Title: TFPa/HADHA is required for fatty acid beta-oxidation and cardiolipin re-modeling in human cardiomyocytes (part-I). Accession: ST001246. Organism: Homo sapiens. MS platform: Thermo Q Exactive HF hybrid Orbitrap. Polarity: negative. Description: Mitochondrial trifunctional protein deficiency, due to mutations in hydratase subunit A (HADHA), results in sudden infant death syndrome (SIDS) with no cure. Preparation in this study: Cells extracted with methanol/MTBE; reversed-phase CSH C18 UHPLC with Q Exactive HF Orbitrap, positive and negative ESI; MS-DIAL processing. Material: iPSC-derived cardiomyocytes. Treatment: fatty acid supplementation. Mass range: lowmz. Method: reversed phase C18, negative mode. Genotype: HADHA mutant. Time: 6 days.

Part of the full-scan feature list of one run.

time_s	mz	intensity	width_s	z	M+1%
676	212.015	6.6e5	4	-	-
676	212.101	1.5e5	5	-	-
676	473.282	1.9e5	7	-	-
676	105.045	1.4e5	2	-	-
677	160.973	3.2e5	26	-	-
678	115.920	9.9e5	3	-	-
678	114.935	1.9e5	3	-	-
678	212.020	7.9e5	4	-	-
678	214.080	5.3e5	8	-	-
679	116.927	7.1e5	14	-	-
679	469.266	1.3e5	4	-	-
679	481.331	1.8e5	7	-	-
679	373.011	1.4e5	3	-	-
680	394.263	5.8e5	17	1	23
680	368.247	4.9e5	26	-	-
680	220.020	2.4e5	13	-	-
681	101.932	8.4e5	10	-	-
681	212.015	5.2e5	2	-	-
681	132.019	3.1e5	40	-	-
681	102.931	2.4e5	25	-	-
681	114.935	2.1e5	4	-	-
681	508.350	1.3e5	3	-	-
682	192.958	1.7e5	14	-	-
683	212.927	2.2e5	5	-	-
683	211.227	2.0e5	5	-	-
683	101.932	7.7e5	2	1	7
684	141.000	5.2e5	32	-	-
684	198.059	1.8e5	7	-	-
684	919.712	1.3e5	3	-	-
684	116.920	2.3e5	21	-	-
684	215.899	1.8e5	30	-	-
684	370.244	1.7e5	13	-	-
684	122.035	1.7e5	8	-	-
684	469.266	1.3e5	4	-	-
685	101.932	8.9e5	4	1	6
685	157.086	1.4e5	3	-	-
685	216.934	1.3e5	2	-	-
686	705.554	1.6e5	6	-	-
686	533.407	1.3e5	4	-	-
686	407.191	1.2e5	5	-	-
686	212.132	8.3e5	29	-	-
686	273.979	1.6e5	5	-	-
686	208.351	1.5e5	16	-	-
687	114.935	2.2e5	2	-	-
687	620.465	1.4e5	4	-	-
687	366.993	1.3e5	15	-	-
687	820.643	1.7e5	6	1	63
687	157.970	1.6e5	4	-	-
687	891.680	1.5e5	5	-	-
687	117.045	1.2e5	8	-	-
689	212.090	4.2e5	69	-	-
690	114.935	1.8e5	2	-	-
690	101.932	7.9e5	3	-	-
690	243.953	5.8e5	8	-	-
690	141.052	3.3e5	2	-	-
690	158.938	1.5e5	5	-	-
691	215.896	1.4e5	4	-	-
691	212.056	2.5e5	5	-	-
691	114.935	1.7e5	2	-	-
692	240.106	1.5e5	3	-	-
692	403.307	1.4e5	7	-	-
692	465.325	2.9e5	8	-	-
692	102.956	2.6e5	30	-	-
692	508.376	1.9e5	2	-	-
692	121.040	1.8e5	11	-	-
692	777.593	1.5e5	4	-	-
692	136.050	1.4e5	5	-	-
693	212.019	8.2e5	18	-	-
693	379.269	5.2e5	33	-	-
693	125.042	1.5e5	9	-	-
694	252.947	1.7e5	7	-	-
694	248.960	1.6e5	8	-	-
694	172.993	1.3e5	5	-	-
694	236.971	3.4e5	202	-	-
694	211.228	2.2e5	5	-	-
694	212.926	2.1e5	3	-	-
694	114.935	1.9e5	5	-	-
694	256.959	1.8e5	8	-	-
694	197.048	1.7e5	8	-	-
694	412.967	1.7e5	7	-	-
694	199.170	1.7e5	4	-	-
694	135.035	1.7e5	21	-	-
694	187.097	1.5e5	5	-	-
694	157.011	1.5e5	4	-	-
694	178.061	1.5e5	2	-	-
694	313.078	1.4e5	3	-	-
694	359.031	1.3e5	5	-	-
694	375.166	1.2e5	3	-	-
694	155.001	2.8e5	109	-	-
694	277.028	2.6e5	12	-	-
694	128.003	2.6e5	83	-	-
694	274.181	2.1e5	4	-	-
694	143.020	2.1e5	12	-	-
694	321.155	2.1e5	8	-	-
694	209.067	2.0e5	4	-	-
694	373.187	1.8e5	2	-	-
694	352.213	1.8e5	4	-	-
694	227.041	1.5e5	3	-	-
694	257.139	1.5e5	3	-	-
694	398.987	1.4e5	5	-	-
694	345.138	1.3e5	4	-	-
694	137.060	1.2e5	3	-	-
694	331.000	1.2e5	6	-	-
695	212.059	4.6e5	57	-	-
695	212.094	2.9e5	12	-	-
695	140.985	2.0e5	14	-	-
695	302.969	1.9e5	6	-	-
695	141.045	1.3e5	9	-	-
695	212.129	8.5e5	9	1	7
695	194.988	4.1e5	18	-	-
695	291.044	2.0e5	11	-	-
695	440.998	1.6e5	4	-	-
695	384.972	1.4e5	4	-	-
695	331.176	1.3e5	3	-	-
695	403.197	1.2e5	3	-	-
696	166.032	8.6e5	5	-	-
696	316.104	6.1e5	11	1	10
696	358.995	4.0e5	8	-	-
696	298.130	3.7e5	12	-	-
696	405.304	3.5e5	38	-	-
696	333.155	3.3e5	8	-	-
696	317.161	3.2e5	5	-	-
696	383.175	3.1e5	10	-	-
696	239.059	2.8e5	5	-	-
696	351.252	2.6e5	5	-	-
696	256.083	2.5e5	6	-	-
696	305.161	2.4e5	5	-	-
696	373.011	2.3e5	5	-	-
696	323.220	2.2e5	8	-	-
696	316.984	2.2e5	6	-	-
696	453.234	2.1e5	3	-	-
696	172.957	2.1e5	4	-	-
696	375.203	2.1e5	4	-	-
696	294.179	2.1e5	6	-	-
696	174.954	2.0e5	14	-	-
696	426.982	2.0e5	2	-	-
696	395.192	1.9e5	2	-	-
696	305.023	1.9e5	6	-	-
696	345.156	1.8e5	5	-	-
696	437.239	1.8e5	3	-	-
696	407.192	1.7e5	8	-	-
696	347.171	1.6e5	8	-	-
696	258.080	1.5e5	2	-	-
696	215.092	1.5e5	6	-	-
696	129.055	1.5e5	10	-	-
696	273.979	1.5e5	6	-	-
696	165.040	1.5e5	6	-	-
696	405.213	1.5e5	3	-	-
696	290.176	1.4e5	5	-	-
696	143.070	1.4e5	7	-	-
696	419.229	1.3e5	7	-	-
696	329.161	1.3e5	5	-	-
696	449.240	1.3e5	5	-	-
696	185.042	1.3e5	5	-	-
696	331.140	1.2e5	5	-	-
696	269.088	9.5e5	7	-	-
696	141.052	6.6e5	8	-	-
696	344.979	5.5e5	7	-	-
696	291.007	5.1e5	10	-	-
696	113.060	3.5e5	5	-	-
696	337.312	3.4e5	3	-	-
696	241.108	3.4e5	7	-	-
696	255.073	3.0e5	7	-	-
696	379.198	2.9e5	7	-	-
696	337.236	2.8e5	2	-	-
696	341.128	2.1e5	9	-	-
696	587.508	2.0e5	2	-	-
696	363.203	1.9e5	6	-	-
696	185.081	1.9e5	8	-	-
696	266.963	1.9e5	4	-	-
696	156.990	1.8e5	14	-	-
696	380.273	1.7e5	6	-	-
696	352.978	1.7e5	8	-	-
696	142.995	1.5e5	4	-	-
696	361.187	1.5e5	5	-	-
696	338.962	1.5e5	8	-	-
696	303.145	1.5e5	2	-	-
696	435.224	1.4e5	3	-	-
696	349.242	1.3e5	10	-	-
696	319.176	1.3e5	3	-	-
696	615.539	1.3e5	4	-	-
696	421.208	1.2e5	7	-	-
696	166.983	1.2e5	4	-	-
696	420.966	1.2e5	2	-	-
697	363.258	2.8e5	16	1	21
697	243.124	1.5e5	2	-	-
697	141.022	1.5e5	13	-	-
697	154.995	1.3e5	6	-	-
697	330.964	2.5e5	8	-	-
697	212.056	2.2e5	10	-	-
698	273.135	1.7e5	10	-	-
698	209.004	4.7e5	120	-	-
698	114.935	2.2e5	2	-	-
698	334.950	2.1e5	4	-	-
698	777.594	1.9e5	3	-	-
698	107.024	1.6e5	5	-	-
698	326.188	1.4e5	2	-	-
698	300.127	1.4e5	5	-	-
698	620.464	1.2e5	4	-	-
698	360.148	1.2e5	3	-	-
699	134.035	1.9e5	19	-	-
699	144.027	1.4e5	3	-	-
699	212.926	1.8e5	4	-	-
699	211.226	1.7e5	4	-	-
699	133.051	1.3e5	6	-	-
700	159.975	1.0e6	4	-	-
700	121.943	2.4e5	22	-	-
700	185.911	1.2e5	5	-	-
700	116.927	6.7e5	4	-	-
700	819.641	3.7e5	4	1	82
700	619.462	2.8e5	6	-	-
700	493.359	2.6e5	5	-	-
700	473.282	2.2e5	4	-	-
700	329.191	1.7e5	3	-	-
700	933.727	1.6e5	4	-	-
700	533.407	1.2e5	6	-	-
701	114.935	1.7e5	3	-	-
702	214.080	5.7e5	3	-	-
702	223.020	4.5e5	85	-	-
702	158.938	1.7e5	6	-	-
703	212.132	8.6e5	3	-	-
704	212.015	5.2e5	4	-	-
705	212.093	2.4e5	11	-	-
705	469.266	1.7e5	6	-	-
705	120.056	2.6e5	21	-	-
706	101.932	8.5e5	6	-	-
706	212.128	5.6e5	2	-	-
706	134.046	2.9e5	25	-	-
706	114.935	1.6e5	4	-	-
707	192.958	1.5e5	8	-	-
707	212.130	8.0e5	11	-	-
707	212.022	2.6e5	5	-	-
707	208.353	1.5e5	6	-	-
707	212.050	1.3e5	8	-	-
708	211.226	2.0e5	3	-	-
708	215.900	1.5e5	13	-	-
709	101.933	8.6e5	4	1	6
709	118.968	1.9e5	15	-	-
709	114.935	1.6e5	4	-	-
710	508.350	1.2e5	12	-	-
712	212.016	6.8e5	7	-	-
712	101.932	9.3e5	3	-	-
712	208.354	1.5e5	4	-	-
713	805.625	1.5e5	9	-	-
713	240.978	1.4e5	5	-	-
713	125.042	1.3e5	4	-	-
714	214.080	5.6e5	27	-	-
714	212.097	1.6e5	12	-	-
715	481.331	3.0e5	9	1	46
715	122.035	1.3e5	4	-	-
716	116.927	1.0e6	25	-	-
716	492.362	1.0e6	23	-	-
716	394.263	9.8e5	13	1	23
716	119.946	6.9e5	22	-	-
716	339.200	5.2e5	46	1	12
716	619.462	4.2e5	9	1	54
716	819.641	4.2e5	15	1	62
716	102.931	3.1e5	24	-	-
716	705.554	2.8e5	8	1	61
716	212.056	2.4e5	12	-	-
716	777.594	2.2e5	11	-	-
716	243.124	2.1e5	2	-	-
716	933.727	2.0e5	4	-	-
716	351.252	2.0e5	10	-	-
716	605.447	1.9e5	3	-	-
716	615.540	1.9e5	4	-	-
716	403.307	1.8e5	9	-	-
716	533.407	1.7e5	5	-	-
716	439.284	1.7e5	6	-	-
716	208.350	1.6e5	14	-	-
716	297.280	1.6e5	2	-	-
716	403.197	1.3e5	4	-	-
716	563.399	1.3e5	4	-	-
716	558.329	1.3e5	6	-	-
716	395.192	1.5e5	3	-	-
716	200.997	1.4e5	9	-	-
716	185.910	1.4e5	3	-	-
716	415.306	1.3e5	3	-	-
716	587.508	1.3e5	3	-	-
717	140.985	1.5e5	11	-	-
717	141.000	5.4e5	76	-	-
717	577.415	3.8e5	22	1	44
717	337.236	3.1e5	4	-	-
717	778.596	1.5e5	4	-	-
717	345.156	1.4e5	3	-	-
717	421.208	1.3e5	5	-	-
717	380.273	1.3e5	4	-	-
718	1001.807	2.2e5	8	1	77
718	891.680	2.0e5	8	-	-
718	255.073	1.8e5	2	-	-
718	941.787	1.4e5	6	1	42
719	212.926	2.1e5	4	-	-
719	211.227	2.1e5	7	-	-
719	305.023	1.4e5	2	-	-
720	214.081	5.2e5	5	-	-
720	220.020	2.4e5	30	-	-
720	934.731	1.4e5	3	-	-
720	212.133	6.9e5	3	-	-
720	216.934	1.8e5	10	-	-
721	212.090	3.9e5	24	-	-
723	1073.846	2.5e5	10	-	-
723	211.226	1.6e5	3	-	-
723	1075.850	1.5e5	6	-	-
723	208.353	1.4e5	2	-	-
723	391.432	1.4e5	19	-	-
725	1074.849	2.3e5	6	-	-
725	326.187	1.9e5	4	-	-
725	435.224	1.4e5	2	-	-
725	892.683	1.4e5	3	-	-
725	119.946	6.6e5	11	-	-
725	913.971	1.5e5	4	1	38
725	120.056	1.5e5	7	-	-
725	158.986	1.4e5	6	-	-
725	927.986	1.3e5	10	1	81
725	170.832	1.2e5	3	-	-
725	1056.876	2.4e5	8	-	-
725	1013.827	1.7e5	6	1	94
725	435.342	1.7e5	2	-	-
726	212.015	6.7e5	8	-	-
726	211.229	1.5e5	5	-	-
727	212.021	5.4e5	7	-	-
727	394.288	2.7e5	10	-	-
727	1055.872	2.3e5	13	-	-
727	212.093	2.2e5	25	-	-
728	437.239	1.6e5	2	-	-
729	212.018	7.3e5	7	-	-
729	575.138	1.3e5	3	-	-
729	116.927	9.1e5	10	-	-
729	1115.894	5.7e5	11	1	85
729	391.319	1.5e5	3	-	-
729	407.283	1.3e5	3	-	-
729	1057.876	1.3e5	5	-	-
729	1101.879	1.2e5	3	1	50
731	956.016	2.0e5	5	1	67
731	212.100	1.5e5	7	-	-
731	211.229	1.4e5	5	-	-
732	435.342	1.9e5	4	-	-
732	970.033	1.7e5	3	1	81
732	139.075	1.2e5	4	-	-
734	214.080	5.0e5	26	-	-
734	367.358	1.4e5	4	-	-
734	387.203	1.2e5	3	-	-
734	215.897	1.5e5	13	-	-
735	998.064	1.5e5	3	1	83
735	119.946	8.6e5	8	-	-
735	365.267	2.9e5	41	-	-
735	297.153	2.3e5	30	-	-
735	1012.080	1.6e5	4	1	77
735	381.374	1.4e5	8	-	-
735	111.044	1.4e5	4	-	-
735	587.509	1.3e5	2	-	-
736	212.021	6.2e5	3	-	-
736	198.059	1.2e5	8	-	-
736	287.150	1.2e5	3	-	-
736	261.134	1.2e5	3	-	-
737	243.160	1.2e5	25	-	-
737	212.017	6.6e5	4	-	-
737	212.127	3.4e5	3	-	-
737	212.056	2.0e5	11	-	-
737	1054.127	1.5e5	4	-	-
737	1040.112	1.5e5	5	1	97
737	327.181	1.3e5	5	-	-
737	389.182	1.6e5	4	-	-
737	212.928	1.6e5	3	-	-
737	211.226	1.6e5	4	-	-
737	208.354	1.2e5	6	-	-
738	277.129	1.5e5	6	-	-
738	255.196	1.3e5	3	-	-
738	155.070	5.6e5	38	-	-
738	212.134	5.5e5	10	-	-
738	265.148	2.3e5	33	-	-
738	312.172	1.5e5	7	-	-
738	1055.131	1.3e5	2	-	-
738	267.233	1.3e5	5	-	-
739	331.176	1.8e5	14	-	-
739	359.171	1.7e5	13	-	-
739	211.097	1.5e5	7	-	-
739	379.279	1.3e5	4	-	-
739	352.213	2.0e5	9	-	-
739	373.187	1.8e5	29	-	-
739	169.086	1.5e5	11	-	-
740	119.946	8.9e5	10	-	-
740	113.997	1.7e5	2	-	-
740	437.239	1.6e5	6	-	-
740	375.203	1.5e5	15	-	-
740	195.102	1.4e5	5	-	-
740	199.097	1.4e5	8	-	-
740	423.421	1.2e5	4	-	-
740	285.134	1.2e5	9	-	-
740	1061.943	2.6e5	2	1	71
740	1082.158	1.6e5	3	1	71
740	114.108	1.5e5	2	-	-
741	121.943	3.8e5	29	-	-
741	257.139	2.1e5	19	-	-
741	212.100	1.2e5	13	-	-
741	223.984	4.9e5	23	-	-
741	417.322	3.9e5	31	-	-
741	273.135	3.3e5	33	-	-
741	379.198	2.9e5	31	-	-
741	215.092	2.7e5	31	-	-
